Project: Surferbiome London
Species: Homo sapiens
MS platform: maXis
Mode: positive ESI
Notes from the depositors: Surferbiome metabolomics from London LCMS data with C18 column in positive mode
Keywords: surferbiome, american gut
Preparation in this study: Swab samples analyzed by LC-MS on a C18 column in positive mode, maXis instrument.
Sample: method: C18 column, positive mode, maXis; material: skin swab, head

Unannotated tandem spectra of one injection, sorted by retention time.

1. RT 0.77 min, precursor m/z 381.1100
mz | 153.067 | 313.202 | 313.854 | 317.077 | 317.874 | 353.189 | 355.189 | 357.058 | 359.840 | 381.109
Rel. Int. | 0.49 | 0.45 | 0.57 | 0.49 | 0.53 | 0.46 | 0.52 | 0.48 | 0.45 | 1.00

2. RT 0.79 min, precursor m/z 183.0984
mz | 97.967 | 113.965 | 121.061 | 125.059 | 159.967 | 160.970 | 164.064 | 165.091 | 177.975 | 183.101
Rel. Int. | 0.19 | 0.20 | 0.14 | 0.19 | 0.89 | 0.16 | 0.17 | 0.14 | 0.22 | 1.00

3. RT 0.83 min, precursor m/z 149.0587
mz | 105.033 | 106.036 | 113.062 | 113.936 | 121.061 | 130.967 | 131.049 | 132.002 | 135.048 | 149.060
Rel. Int. | 0.35 | 0.07 | 0.09 | 0.07 | 0.08 | 0.07 | 0.06 | 0.10 | 0.10 | 1.00

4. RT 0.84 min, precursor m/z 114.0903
mz | 91.020 | 105.123 | 114.090
Rel. Int. | 0.06 | 0.01 | 1.00

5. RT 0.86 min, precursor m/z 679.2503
mz | 203.035 | 217.134 | 337.103 | 338.105 | 339.103 | 365.136 | 365.193 | 366.137 | 367.142 | 447.014
Rel. Int. | 0.07 | 0.07 | 0.67 | 0.12 | 0.09 | 1.00 | 0.14 | 0.48 | 0.15 | 0.07

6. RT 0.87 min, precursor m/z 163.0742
mz | 99.078 | 105.033 | 106.036 | 109.063 | 113.968 | 122.054 | 123.082 | 127.070 | 147.178 | 163.073
Rel. Int. | 0.23 | 0.57 | 0.15 | 0.18 | 0.13 | 0.19 | 0.13 | 0.06 | 0.08 | 1.00

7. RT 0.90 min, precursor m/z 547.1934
mz | 225.115 | 233.077 | 233.115 | 234.081 | 319.013 | 320.146 | 328.257 | 335.124 | 337.104 | 338.110
Rel. Int. | 0.06 | 0.12 | 0.06 | 0.07 | 0.06 | 0.06 | 0.06 | 0.06 | 1.00 | 0.17

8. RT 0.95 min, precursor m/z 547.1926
mz | 188.068 | 233.078 | 234.081 | 253.108 | 258.977 | 295.040 | 337.104 | 337.148 | 338.107 | 371.141
Rel. Int. | 0.06 | 0.11 | 0.09 | 0.05 | 0.06 | 0.05 | 1.00 | 0.08 | 0.15 | 0.05

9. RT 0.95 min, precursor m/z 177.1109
mz | 97.063 | 118.045 | 123.080 | 141.090 | 143.073 | 143.106 | 159.062 | 159.099 | 160.094 | 161.109
Rel. Int. | 0.38 | 0.13 | 0.13 | 1.00 | 0.14 | 0.23 | 0.25 | 0.32 | 0.12 | 0.14

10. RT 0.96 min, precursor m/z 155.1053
mz | 93.034 | 109.061 | 111.042 | 119.081 | 127.077 | 131.017 | 137.019 | 138.059 | 145.040 | 155.102
Rel. Int. | 0.68 | 0.60 | 0.72 | 0.66 | 0.69 | 0.64 | 0.57 | 0.59 | 0.66 | 1.00

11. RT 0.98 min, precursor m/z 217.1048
mz | 91.056 | 105.033 | 125.019 | 155.068 | 155.103 | 165.059 | 165.084 | 181.084 | 183.101 | 217.101
Rel. Int. | 0.26 | 0.29 | 0.31 | 0.31 | 0.28 | 0.27 | 0.28 | 0.26 | 1.00 | 0.65

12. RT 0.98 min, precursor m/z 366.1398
mz | 151.096 | 159.092 | 180.065 | 181.077 | 185.085 | 205.092 | 223.091 | 279.203 | 291.068 | 366.135
Rel. Int. | 0.27 | 0.23 | 0.32 | 0.27 | 0.24 | 0.29 | 0.24 | 0.23 | 0.23 | 1.00

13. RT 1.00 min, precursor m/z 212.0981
mz | 105.031 | 106.037 | 149.059 | 150.061 | 151.039 | 154.089 | 167.046 | 175.040 | 195.062 | 195.121
Rel. Int. | 0.18 | 0.09 | 1.00 | 0.16 | 0.14 | 0.07 | 0.08 | 0.09 | 0.11 | 0.30

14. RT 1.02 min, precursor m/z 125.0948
mz | 84.955 | 89.983 | 97.007 | 97.101 | 109.100 | 125.097
Rel. Int. | 0.23 | 0.29 | 0.36 | 0.13 | 0.30 | 1.00

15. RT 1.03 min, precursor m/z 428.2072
mz | 114.089 | 115.099 | 140.070 | 152.053 | 226.121 | 270.092 | 307.132 | 329.078 | 345.047 | 401.043
Rel. Int. | 1.00 | 0.20 | 0.21 | 0.18 | 0.17 | 0.17 | 0.17 | 0.19 | 0.19 | 0.21

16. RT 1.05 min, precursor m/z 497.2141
mz | 101.095 | 209.081 | 233.076 | 281.100 | 323.041 | 337.104 | 337.153 | 338.108 | 339.115 | 465.008
Rel. Int. | 0.13 | 0.14 | 0.12 | 0.18 | 0.12 | 1.00 | 0.13 | 0.30 | 0.20 | 0.11

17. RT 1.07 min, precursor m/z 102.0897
mz | 79.014 | 85.065 | 88.021 | 97.025 | 102.091
Rel. Int. | 0.41 | 0.30 | 0.49 | 0.38 | 1.00

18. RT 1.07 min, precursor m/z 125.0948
mz | 84.958 | 88.951 | 97.029 | 97.048 | 97.064 | 101.077 | 107.048 | 108.075 | 125.097
Rel. Int. | 0.78 | 0.21 | 0.67 | 0.74 | 0.45 | 0.58 | 0.63 | 0.78 | 1.00

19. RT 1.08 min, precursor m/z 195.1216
mz | 99.076 | 109.063 | 130.045 | 132.077 | 135.039 | 135.073 | 136.090 | 151.091 | 154.082 | 165.048
Rel. Int. | 0.70 | 0.65 | 0.56 | 0.61 | 0.71 | 1.00 | 0.61 | 0.53 | 0.47 | 0.66

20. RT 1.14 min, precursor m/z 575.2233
mz | 233.076 | 239.034 | 283.043 | 337.103 | 339.103 | 365.134 | 366.143 | 366.202 | 367.150 | 387.138
Rel. Int. | 0.16 | 0.19 | 0.18 | 0.38 | 0.17 | 1.00 | 0.15 | 0.17 | 0.17 | 0.16

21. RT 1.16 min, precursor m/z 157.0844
mz | 95.081 | 97.066 | 111.113 | 112.108 | 113.115 | 123.042 | 126.089 | 140.072 | 141.091 | 157.084
Rel. Int. | 0.31 | 0.24 | 0.22 | 0.24 | 0.27 | 0.22 | 0.24 | 0.24 | 0.40 | 1.00

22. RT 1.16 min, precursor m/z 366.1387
mz | 143.102 | 153.025 | 183.100 | 199.058 | 217.055 | 221.074 | 282.111 | 284.077 | 298.107 | 366.140
Rel. Int. | 0.27 | 0.28 | 0.48 | 0.26 | 0.31 | 0.27 | 0.29 | 0.27 | 0.27 | 1.00

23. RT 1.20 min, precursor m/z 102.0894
mz | 79.016 | 84.088 | 88.022 | 102.089
Rel. Int. | 0.62 | 0.40 | 1.00 | 0.82

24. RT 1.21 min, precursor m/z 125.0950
mz | 97.064 | 107.070 | 108.042 | 108.087 | 125.095
Rel. Int. | 0.24 | 0.24 | 0.18 | 0.16 | 1.00

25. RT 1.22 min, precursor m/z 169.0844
mz | 105.064 | 109.064 | 111.042 | 123.038 | 125.061 | 126.066 | 129.054 | 150.101 | 151.094 | 157.050
Rel. Int. | 0.53 | 1.00 | 0.67 | 0.54 | 0.50 | 0.63 | 0.50 | 0.54 | 0.99 | 0.55

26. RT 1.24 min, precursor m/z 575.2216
mz | 179.037 | 196.916 | 233.072 | 261.105 | 262.205 | 337.106 | 351.214 | 365.135 | 366.135 | 460.079
Rel. Int. | 0.19 | 0.18 | 0.26 | 0.22 | 0.21 | 0.50 | 0.21 | 1.00 | 0.46 | 0.22

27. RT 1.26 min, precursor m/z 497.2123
mz | 115.038 | 160.985 | 183.100 | 185.081 | 187.086 | 293.172 | 315.088 | 337.104 | 338.112 | 482.972
Rel. Int. | 0.09 | 0.10 | 0.10 | 0.15 | 0.10 | 0.09 | 0.08 | 1.00 | 0.15 | 0.08

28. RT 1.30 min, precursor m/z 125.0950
mz | 97.066 | 97.989 | 99.100 | 107.072 | 107.084 | 112.001 | 125.097
Rel. Int. | 0.67 | 0.37 | 0.23 | 0.42 | 0.78 | 0.43 | 1.00

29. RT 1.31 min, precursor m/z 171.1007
mz | 84.957 | 93.072 | 103.075 | 111.040 | 114.088 | 127.073 | 149.943 | 153.087 | 155.073 | 171.098
Rel. Int. | 0.55 | 0.42 | 0.49 | 0.42 | 0.49 | 0.46 | 0.44 | 0.93 | 0.72 | 1.00

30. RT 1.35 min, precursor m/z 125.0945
mz | 105.068 | 107.084
Rel. Int. | 0.54 | 1.00

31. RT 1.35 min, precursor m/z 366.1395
mz | 101.063 | 136.933 | 151.099 | 184.069 | 188.069 | 211.101 | 233.100 | 241.113 | 315.197 | 366.139
Rel. Int. | 0.39 | 0.22 | 0.22 | 0.31 | 0.72 | 0.25 | 0.24 | 0.23 | 0.22 | 1.00

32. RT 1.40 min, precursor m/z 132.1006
mz | 86.094 | 87.095 | 96.050 | 113.106 | 132.100
Rel. Int. | 1.00 | 0.14 | 0.08 | 0.08 | 0.73

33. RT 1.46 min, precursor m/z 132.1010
mz | 86.096 | 113.058 | 113.939 | 119.114 | 132.101
Rel. Int. | 1.00 | 0.18 | 0.29 | 0.05 | 0.73

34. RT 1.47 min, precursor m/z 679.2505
mz | 116.085 | 149.058 | 225.109 | 243.093 | 337.103 | 338.107 | 343.771 | 365.136 | 366.137 | 383.205
Rel. Int. | 0.05 | 0.04 | 0.05 | 0.06 | 0.67 | 0.22 | 0.05 | 1.00 | 0.26 | 0.05

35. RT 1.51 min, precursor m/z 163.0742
mz | 105.032 | 114.957 | 127.077 | 129.088 | 139.025 | 140.041 | 144.000 | 145.088 | 163.075
Rel. Int. | 0.40 | 0.21 | 0.17 | 0.19 | 0.19 | 0.18 | 0.14 | 0.17 | 1.00

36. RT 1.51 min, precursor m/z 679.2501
mz | 275.186 | 336.840 | 337.104 | 338.110 | 338.148 | 339.108 | 365.136 | 366.137 | 367.141
Rel. Int. | 0.04 | 0.05 | 0.36 | 0.15 | 0.04 | 0.05 | 1.00 | 0.16 | 0.09

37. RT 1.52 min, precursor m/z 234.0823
mz | 100.903 | 105.028 | 141.095 | 155.083 | 173.081 | 193.126 | 205.046 | 205.120 | 215.024 | 234.081
Rel. Int. | 0.84 | 0.63 | 0.99 | 0.74 | 0.65 | 0.67 | 0.74 | 0.67 | 0.74 | 1.00

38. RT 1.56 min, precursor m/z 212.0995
mz | 82.025 | 105.033 | 109.065 | 111.044 | 123.080 | 135.113 | 149.059 | 150.062 | 176.107 | 195.098
Rel. Int. | 0.10 | 0.62 | 0.10 | 0.11 | 0.10 | 0.11 | 1.00 | 0.22 | 0.11 | 0.11

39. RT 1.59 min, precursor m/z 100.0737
mz | 83.080 | 100.075
Rel. Int. | 0.21 | 1.00

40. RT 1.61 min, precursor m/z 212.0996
mz | 105.032 | 111.040 | 133.082 | 149.059 | 150.064 | 151.065 | 153.089 | 169.080 | 177.093 | 189.131
Rel. Int. | 0.83 | 0.13 | 0.12 | 1.00 | 0.28 | 0.12 | 0.21 | 0.13 | 0.13 | 0.13

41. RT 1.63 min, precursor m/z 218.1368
mz | 109.067 | 119.088 | 125.059 | 161.033 | 167.067 | 172.144 | 183.103 | 194.942 | 199.096 | 201.077
Rel. Int. | 0.45 | 0.45 | 0.48 | 0.41 | 0.58 | 0.38 | 1.00 | 0.39 | 0.44 | 0.42

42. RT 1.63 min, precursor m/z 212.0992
mz | 105.033 | 106.036 | 149.059 | 150.062 | 151.040 | 167.152 | 176.157 | 181.082 | 193.046 | 195.124
Rel. Int. | 0.74 | 0.08 | 1.00 | 0.22 | 0.08 | 0.08 | 0.08 | 0.08 | 0.08 | 0.09

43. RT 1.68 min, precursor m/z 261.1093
mz | 99.086 | 123.077 | 132.103 | 133.105 | 152.078 | 167.965 | 197.014 | 214.032 | 245.090 | 261.111
Rel. Int. | 0.29 | 0.27 | 0.44 | 0.46 | 0.31 | 0.29 | 0.29 | 0.28 | 0.44 | 1.00

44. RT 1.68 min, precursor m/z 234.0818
mz | 97.067 | 123.080 | 127.077 | 155.069 | 173.076 | 181.121 | 195.043 | 195.988 | 217.102 | 234.083
Rel. Int. | 0.29 | 0.31 | 0.29 | 0.29 | 0.35 | 0.29 | 0.37 | 0.35 | 0.53 | 1.00

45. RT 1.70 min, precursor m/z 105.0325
mz | 104.044 | 104.105 | 105.035 | 105.068
Rel. Int. | 0.38 | 0.30 | 1.00 | 0.34

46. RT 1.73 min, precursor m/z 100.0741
mz | 81.072 | 100.077
Rel. Int. | 0.34 | 1.00

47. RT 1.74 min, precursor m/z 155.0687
mz | 97.062 | 109.069 | 110.070 | 111.043 | 113.966 | 116.115 | 128.076 | 137.058 | 139.072 | 139.093
Rel. Int. | 0.65 | 0.49 | 0.43 | 1.00 | 0.42 | 0.46 | 0.48 | 0.43 | 0.44 | 0.49

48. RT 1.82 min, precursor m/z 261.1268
mz | 118.090 | 149.096 | 169.124 | 183.110 | 185.093 | 188.069 | 207.157 | 209.119 | 243.115 | 249.108
Rel. Int. | 0.77 | 0.78 | 0.74 | 0.82 | 0.83 | 0.82 | 0.74 | 0.91 | 0.83 | 1.00

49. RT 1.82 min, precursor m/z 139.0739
mz | 82.023 | 84.956 | 84.969 | 95.048 | 97.065 | 102.970 | 116.959 | 118.873 | 126.033 | 139.077
Rel. Int. | 0.21 | 0.31 | 0.23 | 0.25 | 0.39 | 0.32 | 0.24 | 0.33 | 0.34 | 1.00

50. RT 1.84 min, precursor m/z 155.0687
mz | 91.052 | 95.057 | 95.084 | 97.062 | 110.097 | 116.008 | 136.069 | 137.072 | 140.041 | 155.068
Rel. Int. | 0.47 | 0.50 | 0.47 | 0.47 | 0.44 | 0.52 | 0.45 | 0.50 | 0.58 | 1.00

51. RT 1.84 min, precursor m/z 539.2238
mz | 84.047 | 103.014 | 225.107 | 226.108 | 267.309 | 326.128 | 337.104 | 338.107 | 339.108 | 365.137
Rel. Int. | 0.10 | 0.10 | 0.25 | 0.09 | 0.10 | 0.10 | 1.00 | 0.23 | 0.12 | 0.11

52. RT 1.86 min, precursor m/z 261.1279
mz | 123.082 | 161.096 | 167.108 | 190.053 | 196.105 | 224.155 | 225.162 | 227.131 | 243.162 | 261.131
Rel. Int. | 0.17 | 0.16 | 0.18 | 0.16 | 0.17 | 0.16 | 0.16 | 0.17 | 0.20 | 1.00

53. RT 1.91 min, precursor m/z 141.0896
mz | 82.024 | 95.084 | 97.061 | 97.078 | 99.080 | 100.108 | 123.038 | 123.077 | 130.052 | 141.088
Rel. Int. | 0.35 | 0.29 | 0.34 | 0.22 | 0.28 | 0.22 | 0.21 | 0.32 | 0.24 | 1.00

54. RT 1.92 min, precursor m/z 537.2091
mz | 205.111 | 212.087 | 225.037 | 225.112 | 226.109 | 235.052 | 315.119 | 324.307 | 337.106 | 338.108
Rel. Int. | 0.07 | 0.08 | 0.07 | 0.20 | 0.10 | 0.08 | 0.09 | 0.08 | 1.00 | 0.22

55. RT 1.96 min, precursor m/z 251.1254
mz | 95.087 | 155.100 | 167.108 | 177.000 | 192.097 | 199.134 | 214.177 | 217.141 | 233.152 | 251.128
Rel. Int. | 0.33 | 0.33 | 0.36 | 0.34 | 0.35 | 0.38 | 0.34 | 0.37 | 0.35 | 1.00

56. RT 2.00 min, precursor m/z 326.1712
mz | 90.051 | 110.067 | 175.946 | 195.074 | 229.072 | 265.149 | 280.164 | 281.161 | 305.167 | 326.171
Rel. Int. | 0.15 | 0.18 | 0.15 | 0.15 | 0.16 | 0.22 | 0.72 | 0.28 | 0.15 | 1.00

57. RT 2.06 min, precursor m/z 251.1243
mz | 101.063 | 123.078 | 151.079 | 159.099 | 164.120 | 175.143 | 197.111 | 217.102 | 233.798 | 251.126
Rel. Int. | 0.24 | 0.26 | 0.23 | 0.33 | 0.25 | 0.23 | 0.23 | 0.36 | 0.24 | 1.00

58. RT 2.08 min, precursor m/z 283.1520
mz | 97.099 | 105.032 | 115.079 | 164.057 | 181.105 | 207.066 | 247.135 | 259.025 | 267.125 | 283.150
Rel. Int. | 0.18 | 0.16 | 0.16 | 0.19 | 0.18 | 0.18 | 0.16 | 0.17 | 0.17 | 1.00

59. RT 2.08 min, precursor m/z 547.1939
mz | 181.080 | 215.141 | 233.077 | 234.083 | 273.086 | 312.373 | 337.104 | 338.104 | 344.149 | 365.139
Rel. Int. | 0.08 | 0.08 | 0.22 | 0.14 | 0.07 | 0.08 | 1.00 | 0.38 | 0.15 | 0.16

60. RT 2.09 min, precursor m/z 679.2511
mz | 218.137 | 231.059 | 329.115 | 337.105 | 338.114 | 340.114 | 347.149 | 365.136 | 366.139 | 367.145
Rel. Int. | 0.06 | 0.06 | 0.06 | 0.31 | 0.10 | 0.06 | 0.08 | 1.00 | 0.27 | 0.07

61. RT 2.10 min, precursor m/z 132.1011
mz | 75.028 | 86.095 | 86.112 | 87.099 | 95.046 | 116.062 | 118.053 | 129.066 | 132.100
Rel. Int. | 0.15 | 0.51 | 0.16 | 0.15 | 0.07 | 0.12 | 0.17 | 0.13 | 1.00

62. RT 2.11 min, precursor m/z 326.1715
mz | 115.075 | 133.088 | 177.127 | 217.043 | 225.107 | 235.141 | 262.151 | 280.166 | 281.167 | 326.172
Rel. Int. | 0.08 | 0.09 | 0.09 | 0.07 | 0.08 | 0.07 | 0.10 | 0.45 | 0.12 | 1.00

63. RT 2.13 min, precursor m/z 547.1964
mz | 233.080 | 283.152 | 284.177 | 286.172 | 337.106 | 338.106 | 343.157 | 365.139 | 374.150 | 421.224
Rel. Int. | 0.09 | 0.10 | 0.06 | 0.08 | 1.00 | 0.21 | 0.07 | 0.06 | 0.06 | 0.06

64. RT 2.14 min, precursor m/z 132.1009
mz | 86.095 | 87.025 | 87.097 | 89.064 | 115.085 | 132.102
Rel. Int. | 0.33 | 0.11 | 0.12 | 0.17 | 0.17 | 1.00

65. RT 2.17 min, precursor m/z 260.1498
mz | 99.044 | 146.042 | 151.077 | 179.102 | 180.102 | 199.098 | 207.135 | 243.133 | 245.139 | 260.152
Rel. Int. | 0.45 | 0.74 | 0.49 | 0.47 | 0.35 | 0.55 | 0.57 | 0.54 | 0.38 | 1.00

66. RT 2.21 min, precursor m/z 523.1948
mz | 195.096 | 209.077 | 211.075 | 231.119 | 253.084 | 267.123 | 293.116 | 337.104 | 338.101 | 347.141
Rel. Int. | 0.12 | 0.18 | 0.11 | 0.11 | 0.14 | 0.12 | 0.13 | 1.00 | 0.25 | 0.27

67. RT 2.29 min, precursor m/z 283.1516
mz | 85.028 | 187.091 | 201.074 | 207.099 | 207.140 | 219.024 | 223.097 | 247.129 | 265.143 | 283.152
Rel. Int. | 0.20 | 0.27 | 0.18 | 0.26 | 0.18 | 0.18 | 0.18 | 0.21 | 0.18 | 1.00

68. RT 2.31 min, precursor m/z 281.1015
mz | 127.036 | 170.097 | 191.090 | 197.075 | 259.059 | 263.095 | 268.070 | 273.168 | 277.072 | 281.103
Rel. Int. | 0.45 | 0.43 | 0.43 | 0.46 | 0.47 | 0.55 | 1.00 | 0.42 | 0.52 | 0.95

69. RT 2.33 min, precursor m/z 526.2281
mz | 195.100 | 211.077 | 253.086 | 275.105 | 293.117 | 311.128 | 337.107 | 338.107 | 347.150 | 348.154
Rel. Int. | 0.26 | 0.45 | 0.29 | 0.32 | 0.36 | 0.46 | 0.56 | 0.35 | 1.00 | 0.25

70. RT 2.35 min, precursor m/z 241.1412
mz | 95.046 | 95.084 | 111.084 | 123.078 | 143.106 | 163.075 | 181.123 | 207.134 | 225.147 | 241.142
Rel. Int. | 0.37 | 0.33 | 0.27 | 0.36 | 0.33 | 0.37 | 0.29 | 0.35 | 0.37 | 1.00

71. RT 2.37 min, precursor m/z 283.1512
mz | 95.085 | 99.080 | 119.084 | 123.086 | 227.087 | 249.147 | 265.141 | 267.155 | 281.134 | 283.152
Rel. Int. | 0.19 | 0.19 | 0.19 | 0.19 | 0.19 | 0.25 | 0.32 | 0.29 | 0.32 | 1.00

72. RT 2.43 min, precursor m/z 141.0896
mz | 82.023 | 95.083 | 97.063 | 100.042 | 105.072 | 116.963 | 120.014 | 123.082 | 128.932 | 141.091
Rel. Int. | 0.19 | 0.23 | 0.48 | 0.26 | 0.20 | 0.32 | 0.19 | 0.70 | 0.22 | 1.00

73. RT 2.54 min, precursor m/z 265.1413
mz | 111.079 | 123.084 | 157.085 | 175.074 | 192.994 | 205.094 | 229.106 | 231.122 | 249.112 | 265.143
Rel. Int. | 0.36 | 0.34 | 0.38 | 0.72 | 0.33 | 0.37 | 0.40 | 0.40 | 0.69 | 1.00

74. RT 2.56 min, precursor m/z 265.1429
mz | 87.047 | 93.068 | 113.953 | 119.082 | 159.077 | 179.063 | 201.115 | 213.112 | 246.102 | 265.144
Rel. Int. | 0.21 | 0.22 | 0.22 | 0.22 | 0.23 | 0.23 | 0.32 | 0.27 | 0.23 | 1.00

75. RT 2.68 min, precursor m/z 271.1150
mz | 81.072 | 106.049 | 127.075 | 141.092 | 149.094 | 193.122 | 219.101 | 235.135 | 253.153 | 271.115
Rel. Int. | 0.17 | 0.16 | 0.32 | 0.22 | 0.20 | 0.23 | 0.20 | 0.16 | 0.28 | 1.00

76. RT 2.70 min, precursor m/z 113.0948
mz | 84.940 | 95.085 | 110.074 | 113.093
Rel. Int. | 0.13 | 1.00 | 0.15 | 0.44

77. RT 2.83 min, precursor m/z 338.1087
mz | 135.076 | 181.046 | 219.142 | 265.068 | 281.093 | 289.115 | 318.221 | 319.140 | 319.196 | 338.109
Rel. Int. | 0.25 | 0.27 | 0.27 | 0.24 | 0.26 | 0.25 | 0.26 | 0.30 | 0.30 | 1.00

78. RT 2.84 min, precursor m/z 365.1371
mz | 111.079 | 125.057 | 161.053 | 167.072 | 199.103 | 210.146 | 212.087 | 265.068 | 293.218 | 365.135
Rel. Int. | 0.14 | 0.14 | 0.14 | 0.20 | 0.17 | 0.13 | 0.14 | 0.28 | 0.21 | 1.00

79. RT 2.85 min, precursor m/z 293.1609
mz | 109.101 | 137.098 | 153.090 | 155.104 | 173.116 | 229.129 | 237.088 | 239.167 | 275.151 | 277.721
Rel. Int. | 0.67 | 0.57 | 0.40 | 0.64 | 1.00 | 0.53 | 0.60 | 0.75 | 0.65 | 0.41

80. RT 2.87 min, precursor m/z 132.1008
mz | 86.094 | 86.113 | 89.020 | 95.083 | 96.089 | 112.014 | 113.963 | 114.066 | 115.089 | 132.102
Rel. Int. | 0.36 | 0.11 | 0.12 | 0.04 | 0.10 | 0.15 | 0.09 | 0.13 | 0.09 | 1.00

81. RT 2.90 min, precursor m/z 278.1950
mz | 95.071 | 125.095 | 143.106 | 207.083 | 225.112 | 227.126 | 243.159 | 244.160 | 245.135 | 259.163
Rel. Int. | 0.20 | 0.23 | 0.42 | 0.20 | 0.22 | 0.22 | 1.00 | 0.27 | 0.45 | 0.20

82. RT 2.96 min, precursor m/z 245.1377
mz | 119.079 | 125.097 | 152.983 | 171.099 | 183.111 | 189.110 | 209.113 | 211.138 | 227.129 | 245.141
Rel. Int. | 0.11 | 0.17 | 0.15 | 0.16 | 0.15 | 0.18 | 0.18 | 0.14 | 0.20 | 1.00

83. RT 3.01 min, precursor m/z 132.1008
mz | 86.056 | 86.094 | 89.024 | 113.060 | 113.964 | 132.101
Rel. Int. | 0.08 | 0.23 | 0.10 | 0.10 | 0.10 | 1.00

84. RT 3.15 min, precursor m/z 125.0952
mz | 79.923 | 81.069 | 83.016 | 83.083 | 87.951 | 95.088 | 97.102 | 107.084 | 125.095
Rel. Int. | 0.07 | 0.10 | 0.08 | 0.05 | 0.08 | 0.07 | 0.07 | 0.11 | 1.00

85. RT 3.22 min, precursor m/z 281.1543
mz | 107.047 | 108.050 | 131.088 | 133.064 | 147.078 | 187.108 | 204.104 | 224.108 | 263.161 | 281.158
Rel. Int. | 0.94 | 0.43 | 0.39 | 1.00 | 0.51 | 0.66 | 0.42 | 0.39 | 0.46 | 0.65

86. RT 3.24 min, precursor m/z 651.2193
mz | 308.159 | 335.182 | 336.187 | 337.104 | 337.153 | 338.109 | 339.175 | 341.161 | 351.177 | 367.209
Rel. Int. | 0.05 | 0.17 | 0.05 | 1.00 | 0.08 | 0.13 | 0.05 | 0.07 | 0.07 | 0.07

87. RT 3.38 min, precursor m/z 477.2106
mz | 133.086 | 223.075 | 233.081 | 237.090 | 238.093 | 267.120 | 268.121 | 279.138 | 297.149 | 298.153
Rel. Int. | 0.19 | 0.26 | 0.30 | 0.34 | 0.26 | 0.80 | 0.23 | 0.98 | 1.00 | 0.38

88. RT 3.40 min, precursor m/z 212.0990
mz | 105.032 | 149.059 | 150.064
Rel. Int. | 0.39 | 1.00 | 0.13

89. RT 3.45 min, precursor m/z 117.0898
mz | 87.041 | 89.059 | 98.056 | 100.040 | 117.089
Rel. Int. | 0.11 | 0.09 | 0.09 | 0.09 | 1.00

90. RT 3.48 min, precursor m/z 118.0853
mz | 87.040 | 89.060 | 91.048 | 99.052 | 99.941 | 118.085
Rel. Int. | 0.07 | 0.14 | 0.21 | 0.17 | 0.13 | 1.00

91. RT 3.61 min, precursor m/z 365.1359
mz | 95.084 | 121.066 | 176.117 | 194.097 | 207.137 | 280.980 | 349.205 | 363.187 | 363.225 | 365.138
Rel. Int. | 0.21 | 0.14 | 0.14 | 0.14 | 0.14 | 0.17 | 0.26 | 0.29 | 0.23 | 1.00

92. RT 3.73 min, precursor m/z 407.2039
mz | 147.079 | 181.048 | 190.113 | 209.113 | 233.113 | 251.123 | 252.125 | 293.139 | 405.229 | 407.202
Rel. Int. | 0.14 | 0.14 | 0.11 | 0.14 | 0.13 | 0.60 | 0.15 | 0.14 | 0.12 | 1.00

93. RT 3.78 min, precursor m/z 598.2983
mz | 133.052 | 167.070 | 184.071 | 191.101 | 339.183 | 370.226 | 595.340 | 595.378 | 596.350 | 598.296
Rel. Int. | 0.11 | 0.12 | 1.00 | 0.12 | 0.11 | 0.12 | 0.24 | 0.12 | 0.11 | 0.62

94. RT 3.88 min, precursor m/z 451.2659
mz | 249.145 | 287.149 | 297.212 | 335.178 | 413.220 | 431.232 | 433.218 | 433.259 | 449.249 | 451.269
Rel. Int. | 0.14 | 0.14 | 0.16 | 0.15 | 0.14 | 0.19 | 0.22 | 0.26 | 0.57 | 1.00

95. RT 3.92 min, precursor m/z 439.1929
mz | 173.117 | 267.165 | 301.093 | 314.103 | 329.190 | 403.239 | 423.275 | 437.247 | 437.284 | 439.192
Rel. Int. | 0.19 | 0.17 | 0.24 | 0.20 | 0.16 | 0.32 | 0.16 | 0.37 | 0.41 | 1.00

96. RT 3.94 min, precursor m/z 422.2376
mz | 157.082 | 199.100 | 213.114 | 217.110 | 227.129 | 245.139 | 261.166 | 385.222 | 387.202 | 420.217
Rel. Int. | 0.30 | 0.32 | 0.70 | 0.69 | 0.41 | 0.49 | 0.30 | 0.36 | 1.00 | 0.30

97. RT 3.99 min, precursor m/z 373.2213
mz | 127.113 | 149.059 | 175.112 | 189.111 | 221.147 | 335.224 | 337.210 | 355.210 | 357.186 | 373.219
Rel. Int. | 0.30 | 0.54 | 0.41 | 0.40 | 0.40 | 0.30 | 0.36 | 0.32 | 0.54 | 1.00

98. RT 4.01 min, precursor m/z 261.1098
mz | 136.122 | 140.110 | 164.110 | 226.151 | 227.167 | 228.918 | 237.117 | 242.136 | 243.123 | 261.111
Rel. Int. | 0.05 | 0.05 | 0.06 | 0.06 | 0.06 | 0.05 | 0.06 | 0.06 | 0.05 | 1.00

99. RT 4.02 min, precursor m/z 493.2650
mz | 109.063 | 167.103 | 197.111 | 213.110 | 227.125 | 228.130 | 245.137 | 455.227 | 475.251 | 491.257
Rel. Int. | 0.25 | 0.40 | 0.26 | 0.36 | 0.46 | 0.30 | 0.63 | 0.33 | 1.00 | 0.39

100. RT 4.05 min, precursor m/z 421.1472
mz | 111.079 | 171.115 | 227.128 | 229.141 | 261.111 | 270.179 | 369.258 | 401.248 | 419.240 | 421.148
Rel. Int. | 0.10 | 0.10 | 0.13 | 0.25 | 0.13 | 0.12 | 0.13 | 0.13 | 0.19 | 1.00
